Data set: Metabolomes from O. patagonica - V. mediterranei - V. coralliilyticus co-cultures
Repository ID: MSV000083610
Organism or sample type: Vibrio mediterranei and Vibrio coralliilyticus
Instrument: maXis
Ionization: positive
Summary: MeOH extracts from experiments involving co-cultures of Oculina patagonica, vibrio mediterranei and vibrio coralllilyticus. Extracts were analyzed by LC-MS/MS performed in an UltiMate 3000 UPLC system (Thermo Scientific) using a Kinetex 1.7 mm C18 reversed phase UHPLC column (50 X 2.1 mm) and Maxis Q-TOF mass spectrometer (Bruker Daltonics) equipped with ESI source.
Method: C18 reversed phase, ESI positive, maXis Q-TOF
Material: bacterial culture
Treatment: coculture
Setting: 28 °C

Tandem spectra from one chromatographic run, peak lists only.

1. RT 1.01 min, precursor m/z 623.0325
peakList = [
    (206.9737, 6),
    (245.9361, 8),
    (248.9800, 6),
    (274.9317, 6),
    (285.9561, 8),
    (287.9517, 6),
    (289.9567, 7),
    (290.9258, 8),
    (291.9384, 9),
    (331.9532, 13),
    (351.9600, 12),
    (353.9559, 8),
    (371.9733, 6),
    (373.9686, 8),
    (393.9710, 27),
    (413.9807, 15),
    (415.9713, 9),
    (416.9672, 6),
    (455.9890, 19),
    (457.9832, 10),
    (475.9943, 20),
    (477.9937, 50),
    (478.0556, 6),
    (540.0095, 100),
    (541.0148, 12),
    (558.0185, 45),
    (559.0174, 7),
    (623.0344, 95)
]

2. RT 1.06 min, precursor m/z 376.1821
peakList = [
    (102.0578, 20),
    (115.0564, 12),
    (116.0701, 62),
    (125.0649, 15),
    (129.1000, 22),
    (130.0508, 11),
    (132.1043, 11),
    (136.0356, 21),
    (136.0516, 13),
    (136.0756, 100),
    (154.0428, 17),
    (165.1077, 12),
    (167.1146, 12),
    (188.0706, 11),
    (197.1243, 18),
    (200.0576, 15),
    (203.0576, 10),
    (217.0799, 31),
    (233.1274, 76),
    (234.1395, 14),
    (243.1211, 16),
    (261.1262, 12),
    (276.1307, 11),
    (279.1335, 33),
    (280.1416, 11),
    (312.1950, 27),
    (330.1945, 10),
    (344.6932, 10)
]

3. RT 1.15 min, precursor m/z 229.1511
peakList = [
    (98.0213, 15),
    (109.0673, 16),
    (111.0254, 11),
    (113.0362, 9),
    (113.0703, 12),
    (113.1128, 30),
    (114.0460, 16),
    (116.0718, 100),
    (117.0775, 10),
    (120.0770, 12),
    (121.9891, 10),
    (124.0803, 10),
    (125.0756, 9),
    (129.1041, 12),
    (139.1108, 7),
    (140.1060, 7),
    (141.1045, 39),
    (142.0977, 8),
    (143.1272, 9),
    (143.9208, 4),
    (159.8904, 5),
    (183.0760, 12),
    (211.0936, 14)
]

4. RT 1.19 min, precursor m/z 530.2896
peakList = [
    (127.0854, 17),
    (129.1018, 50),
    (130.0499, 20),
    (143.1182, 20),
    (147.0738, 98),
    (157.0951, 51),
    (171.1166, 64),
    (186.1307, 29),
    (198.1213, 18),
    (199.0708, 24),
    (202.0833, 42),
    (210.0427, 21),
    (214.1258, 17),
    (226.0882, 33),
    (226.1559, 27),
    (227.0670, 66),
    (227.1086, 22),
    (232.1351, 18),
    (244.0965, 99),
    (244.1283, 97),
    (245.0959, 18),
    (252.1646, 20),
    (261.0829, 19),
    (261.1161, 100),
    (270.1837, 20),
    (271.1331, 20),
    (289.1526, 33),
    (384.2280, 28)
]

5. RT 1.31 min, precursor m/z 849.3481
peakList = [
    (112.0583, 25),
    (203.0664, 22),
    (203.1040, 22),
    (231.1118, 34),
    (242.1090, 30),
    (242.1434, 22),
    (244.0844, 26),
    (245.0828, 42),
    (245.1213, 43),
    (262.1014, 63),
    (346.1169, 54),
    (346.1817, 39),
    (358.1540, 30),
    (375.1792, 31),
    (441.1767, 26),
    (459.2064, 28),
    (475.1603, 100),
    (475.2430, 32),
    (475.2787, 21),
    (476.1788, 22),
    (486.2291, 23),
    (560.2481, 23),
    (570.2471, 55),
    (588.2585, 70),
    (622.0250, 24),
    (684.7379, 22),
    (698.3224, 23),
    (849.3360, 57)
]

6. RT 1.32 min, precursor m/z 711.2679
peakList = [
    (101.0691, 19),
    (141.0658, 15),
    (167.0772, 36),
    (168.0802, 15),
    (182.1021, 14),
    (224.1070, 14),
    (225.0876, 29),
    (227.1029, 19),
    (229.1279, 16),
    (278.1210, 19),
    (296.1224, 60),
    (321.1659, 32),
    (331.1270, 17),
    (344.1834, 84),
    (349.1494, 32),
    (367.1697, 21),
    (368.1043, 14),
    (394.1126, 14),
    (413.2079, 100),
    (414.2074, 19),
    (415.2012, 14),
    (450.1839, 19),
    (478.2031, 36),
    (595.2650, 23),
    (613.2479, 17),
    (613.2774, 24),
    (614.2844, 32),
    (614.4030, 15)
]

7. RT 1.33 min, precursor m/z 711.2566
peakList = [
    (126.0669, 23),
    (157.1016, 17),
    (166.0869, 31),
    (183.0806, 24),
    (227.1098, 60),
    (227.1346, 19),
    (228.1106, 19),
    (252.0941, 19),
    (253.1027, 18),
    (296.1261, 100),
    (314.2106, 20),
    (321.1579, 34),
    (326.1769, 25),
    (344.1906, 81),
    (349.1458, 62),
    (413.2081, 87),
    (413.2697, 32),
    (414.2105, 41),
    (449.1098, 20),
    (478.1959, 38),
    (478.2313, 25),
    (540.2451, 18),
    (571.3171, 18),
    (576.1706, 20),
    (595.2758, 33),
    (613.2430, 20),
    (615.2965, 22),
    (711.2534, 22)
]

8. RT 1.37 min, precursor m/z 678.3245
peakList = [
    (147.0704, 16),
    (213.0974, 21),
    (217.0838, 13),
    (227.1037, 14),
    (235.0667, 28),
    (235.1017, 21),
    (244.1276, 100),
    (244.1551, 28),
    (245.0887, 12),
    (294.1205, 12),
    (300.0433, 12),
    (304.1112, 65),
    (315.1624, 12),
    (322.1089, 48),
    (322.1358, 31),
    (323.1365, 12),
    (332.1601, 32),
    (344.1885, 12),
    (388.1588, 12),
    (407.2145, 36),
    (417.1255, 14),
    (417.1973, 19),
    (435.1924, 52),
    (475.0737, 12),
    (505.1954, 12),
    (514.2476, 14),
    (616.3197, 12),
    (678.3300, 39)
]

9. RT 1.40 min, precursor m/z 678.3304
peakList = [
    (120.0726, 16),
    (130.0581, 15),
    (131.0569, 14),
    (235.0885, 39),
    (244.1352, 56),
    (245.1248, 14),
    (246.1332, 14),
    (292.1318, 15),
    (294.1208, 19),
    (304.1120, 100),
    (305.1002, 15),
    (306.1109, 16),
    (322.0539, 14),
    (322.1183, 63),
    (323.1221, 17),
    (323.1490, 16),
    (332.1365, 30),
    (344.1789, 13),
    (374.1340, 19),
    (389.1878, 21),
    (389.2125, 22),
    (407.1976, 47),
    (417.2010, 51),
    (418.1958, 26),
    (422.1596, 15),
    (435.2093, 54),
    (436.2123, 30),
    (678.3406, 76)
]

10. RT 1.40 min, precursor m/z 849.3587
peakList = [
    (242.1492, 38),
    (244.1012, 36),
    (245.0814, 100),
    (246.0726, 23),
    (261.1309, 20),
    (262.1114, 83),
    (338.1002, 26),
    (346.1280, 79),
    (348.1588, 19),
    (353.1488, 20),
    (358.1711, 68),
    (375.1918, 20),
    (375.2175, 23),
    (412.1292, 22),
    (412.1825, 21),
    (447.2178, 19),
    (457.1523, 27),
    (474.1797, 32),
    (475.1358, 54),
    (475.1706, 83),
    (476.1623, 32),
    (542.2484, 21),
    (570.2324, 45),
    (588.2879, 24),
    (589.2461, 20),
    (716.3250, 20),
    (832.3260, 21),
    (849.3649, 67)
]

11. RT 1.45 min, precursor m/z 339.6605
peakList = [
    (102.0638, 13),
    (110.0761, 11),
    (126.0493, 11),
    (140.0660, 12),
    (147.0727, 11),
    (147.0995, 10),
    (150.0998, 14),
    (152.0226, 10),
    (152.0683, 11),
    (166.0691, 13),
    (193.0980, 10),
    (209.1100, 10),
    (226.0821, 16),
    (226.1168, 10),
    (229.1450, 10),
    (235.0904, 26),
    (244.1118, 10),
    (245.0846, 13),
    (245.1065, 10),
    (258.1519, 13),
    (296.1202, 12),
    (304.1061, 100),
    (322.1136, 33),
    (322.1603, 13),
    (322.3401, 11),
    (323.1400, 12),
    (337.2683, 10),
    (338.1365, 10)
]

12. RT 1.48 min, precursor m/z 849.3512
peakList = [
    (120.0807, 21),
    (213.1239, 20),
    (224.1185, 17),
    (231.0953, 20),
    (244.0905, 39),
    (245.0819, 100),
    (258.1081, 21),
    (262.1061, 53),
    (326.0862, 18),
    (328.1129, 39),
    (346.1176, 46),
    (353.1807, 18),
    (358.1590, 18),
    (375.1848, 56),
    (423.1938, 25),
    (447.1742, 23),
    (457.1591, 22),
    (459.1736, 18),
    (475.1620, 37),
    (543.2104, 20),
    (560.2751, 30),
    (561.2648, 17),
    (585.2382, 19),
    (588.2379, 28),
    (603.2596, 20),
    (605.2345, 32),
    (716.3372, 28),
    (717.2908, 22)
]
